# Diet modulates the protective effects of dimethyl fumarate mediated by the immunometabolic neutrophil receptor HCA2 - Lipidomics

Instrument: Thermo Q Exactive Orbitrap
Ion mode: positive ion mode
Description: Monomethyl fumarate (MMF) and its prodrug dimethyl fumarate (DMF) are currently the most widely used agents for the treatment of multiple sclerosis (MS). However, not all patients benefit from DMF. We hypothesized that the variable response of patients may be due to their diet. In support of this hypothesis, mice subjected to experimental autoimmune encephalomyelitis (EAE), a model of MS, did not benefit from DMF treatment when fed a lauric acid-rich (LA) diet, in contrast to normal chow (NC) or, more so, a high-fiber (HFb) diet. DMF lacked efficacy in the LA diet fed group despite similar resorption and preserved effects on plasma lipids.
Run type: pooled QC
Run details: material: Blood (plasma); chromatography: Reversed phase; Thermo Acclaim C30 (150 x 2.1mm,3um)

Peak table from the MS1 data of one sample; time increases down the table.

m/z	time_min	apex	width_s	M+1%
770.6056	12.35	6.6e6	19	43
890.5863	12.35	3.4e6	26	54
928.6015	12.35	1.7e6	26	59
796.5239	12.35	1.2e6	16	42
792.5889	12.35	1.1e6	19	46
1477.1203	12.35	1.1e6	22	107
796.6993	12.35	6.5e5	17	-
1504.1351	12.35	5.7e5	13	-
729.5640	12.35	4.0e5	12	-
774.5421	12.39	3.2e6	13	50
984.7050	12.39	3.2e6	13	82
611.5402	12.39	2.5e6	13	37
605.5503	12.39	1.4e6	13	43
1590.1809	12.39	1.3e6	13	93
1552.1689	12.39	1.3e6	13	89
1526.8649	12.39	1.2e6	16	97
774.9297	12.39	8.8e5	16	80
1911.6898	12.39	5.8e5	13	-
1280.8263	12.39	5.7e5	22	-
828.5982	12.39	5.6e5	13	116
663.4539	12.39	5.4e5	51	-
1453.1180	12.39	5.1e5	31	-
1594.8539	12.39	4.0e5	13	-
1624.2239	12.46	7.3e6	17	108
1564.1660	12.46	3.3e6	16	95
1612.2311	12.46	3.0e6	13	98
1650.2398	12.46	2.8e6	13	91
1634.2113	12.46	2.5e6	14	94
1672.2218	12.46	1.9e6	17	100
1427.1040	12.46	1.5e6	25	91
1464.8943	12.46	1.5e6	16	97
1586.1400	12.46	1.5e6	16	97
850.6294	12.46	1.4e6	27	66
1609.1359	12.46	1.3e6	20	-
1630.2120	12.46	1.3e6	13	84
1608.2289	12.46	1.2e6	17	95
871.6658	12.46	1.2e6	17	-
1180.7336	12.46	1.2e6	13	127
2295.5197	12.46	1.0e6	13	-
1253.9099	12.46	9.1e5	13	-
1234.4061	12.46	8.6e5	14	-
1197.9822	12.46	8.1e5	13	67
1577.0536	12.46	7.3e5	13	-
1570.5491	12.46	7.2e5	13	-
888.6465	12.46	6.5e5	20	-
1169.7416	12.46	6.3e5	17	111
1587.0382	12.46	6.2e5	14	-
1660.2276	12.46	5.5e5	16	123
817.6309	12.46	4.9e5	13	-
1617.1869	12.46	4.1e5	13	-
1575.0425	12.46	2.6e5	14	-
902.5854	12.52	1.2e7	17	51
1646.2052	12.52	6.2e6	14	110
850.5714	12.52	2.7e6	20	55
1187.9613	12.52	2.4e6	14	83
1240.9037	12.52	2.0e6	14	88
970.5728	12.52	1.6e6	17	-
835.0980	12.52	1.5e6	17	-
919.5736	12.52	1.1e6	20	-
383.3152	12.52	9.2e5	17	-
892.5561	12.52	9.1e5	14	-
916.6020	12.52	7.0e5	20	73
1228.4039	12.52	5.6e5	20	109
972.5818	12.52	3.1e5	28	-
766.6109	12.57	5.8e6	23	53
870.6347	12.57	1.4e6	15	-
621.4492	12.57	1.1e6	14	-
1038.5601	12.57	8.6e5	17	-
704.5588	12.57	4.4e5	15	-
823.0984	12.57	3.8e5	13	-
856.5818	12.57	3.5e5	45	-
807.6350	12.62	1.2e7	16	49
848.6510	12.62	7.1e6	19	52
875.6234	12.62	1.2e6	12	-
1473.9161	12.67	1.2e7	16	86
615.4960	12.67	1.0e7	13	44
862.6277	12.67	7.0e6	29	56
852.5703	12.67	3.9e6	13	-
886.6278	12.67	6.5e5	29	-
1279.8249	12.67	5.5e5	22	-
781.6211	12.71	6.4e6	16	-
1403.1045	12.71	6.1e6	12	90
794.6027	12.71	5.9e6	16	44
575.5033	12.71	5.1e6	12	45
610.5411	12.71	4.8e6	16	-
820.6196	12.71	4.1e6	16	57
1546.1793	12.71	1.2e6	26	-
1538.5392	12.71	7.8e5	12	-
1439.8832	12.71	7.1e5	13	-
905.6013	12.71	5.1e5	29	-
1572.1906	12.78	8.8e6	13	100
1624.2203	12.78	5.5e6	20	92
817.6414	12.78	3.6e6	17	-
1622.2022	12.78	3.2e6	26	92
1191.3919	12.78	2.5e6	23	116
641.5117	12.78	2.2e6	17	42
716.5956	12.78	2.0e6	12	47
1217.4124	12.78	2.0e6	9	127
960.7070	12.78	1.9e6	13	-
1583.2129	12.78	1.9e6	17	139
847.6638	12.78	1.4e6	32	-
1569.2202	12.78	1.4e6	20	-
639.5718	12.78	6.2e5	23	-
754.5744	12.83	1.1e7	18	53
636.5560	12.83	1.0e7	14	50
601.5181	12.83	8.7e6	18	51
728.5595	12.83	7.3e6	17	32
788.7151	12.83	7.0e6	17	47
1429.1207	12.83	6.3e6	14	93
850.6306	12.83	6.0e6	21	58
1542.1816	12.83	5.7e6	18	101
1516.1672	12.83	3.9e6	14	82
1560.2296	12.83	2.8e6	14	95
1980.0079	12.83	2.6e6	11	-
788.4767	12.83	1.7e6	21	54
788.8649	12.83	1.5e6	17	-
1627.6835	12.83	1.4e6	17	59
1564.1669	12.83	1.2e6	14	-
1620.1999	12.83	1.1e6	21	-
1597.7083	12.83	1.0e6	27	-
1642.2020	12.83	8.9e5	20	-
872.5675	12.83	8.8e5	26	-
1233.3824	12.83	6.4e5	20	-
2386.8197	12.90	1.2e7	14	84
2387.3178	12.90	8.1e6	14	-
1992.0085	12.90	5.5e6	14	210
2385.8177	12.90	5.2e6	17	-
1193.4113	12.90	4.8e6	14	120
2398.8431	12.90	4.4e6	11	-
1587.2156	12.90	4.1e6	14	192
1603.6880	12.90	3.9e6	11	72
1982.0215	12.90	3.4e6	14	90
1981.5225	12.90	3.2e6	14	-
613.5563	12.90	3.0e6	18	-
2399.3426	12.90	2.8e6	14	-
799.6067	12.90	2.8e6	23	128
2421.3072	12.90	1.9e6	14	-
2026.0022	12.90	1.7e6	17	199
2363.8261	12.90	1.6e6	14	102
1596.1859	12.90	1.5e6	32	131
789.7386	12.90	1.5e6	23	-
1243.3763	12.90	1.2e6	17	189
2454.7955	12.90	1.2e6	14	-
1606.2057	12.90	1.0e6	18	146
2060.5057	12.90	8.4e5	14	-
2037.5246	12.90	8.3e5	14	-
1514.6709	12.90	8.1e5	17	-
1621.2619	12.95	1.0e7	16	100
826.6308	12.95	9.7e6	20	55
2004.0331	12.95	5.2e6	14	121
1215.9305	12.95	4.9e6	16	151
826.5715	12.95	4.0e6	32	55
1632.2025	12.95	3.1e6	17	136
1644.2287	12.95	3.1e6	14	51
2039.0312	12.95	2.9e6	14	-
1609.7358	12.95	2.8e6	14	257
2038.5250	12.95	2.7e6	14	69
1644.7342	12.95	2.6e6	12	-
770.5699	12.95	2.3e6	14	-
2410.8574	12.95	1.7e6	14	116
1666.6912	12.95	1.7e6	20	59
751.5257	12.95	1.5e6	32	-
780.5894	12.95	1.2e6	23	-
1678.7280	12.95	1.1e6	12	-
1639.7079	12.95	1.1e6	20	127
1645.7143	12.95	1.1e6	23	-
1628.1872	12.95	9.6e5	20	-
801.1121	12.95	9.1e5	17	-
810.5347	12.95	8.7e5	30	-
845.0915	12.95	8.5e5	23	-
2035.0110	12.95	8.5e5	17	-
1251.9104	12.95	6.9e5	34	-
1666.1939	13.01	6.6e6	23	99
1238.3986	13.01	3.0e6	27	138
1689.2494	13.01	1.4e6	20	95
1249.9269	13.01	1.4e6	16	174
1641.1924	13.01	1.3e6	27	-
1734.1768	13.01	1.2e6	20	107
822.1244	13.01	1.1e6	13	-
1227.9589	13.01	1.0e6	12	-
1233.8817	13.01	1.0e6	20	84
1247.3953	13.01	9.1e5	23	-
810.6770	13.01	8.9e5	23	-
1283.9146	13.01	7.2e5	19	-
1245.4085	13.01	6.4e5	13	-
864.6478	13.06	8.2e6	23	56
811.1000	13.06	3.1e6	30	25
868.5559	13.06	1.7e6	16	60
892.6024	13.06	1.4e6	27	59
742.6102	13.06	1.4e6	34	51
1306.8873	13.06	1.3e6	16	-
1272.3892	13.06	1.2e6	27	129
1284.9174	13.06	1.1e6	16	-
1307.3885	13.06	9.0e5	20	-
1570.1802	13.06	4.4e5	9	-
1635.2779	13.06	4.0e5	16	-
822.5981	13.06	3.6e5	25	-
946.5740	13.10	3.3e6	19	55
895.5770	13.10	2.4e6	19	52
901.6378	13.10	1.9e6	27	56
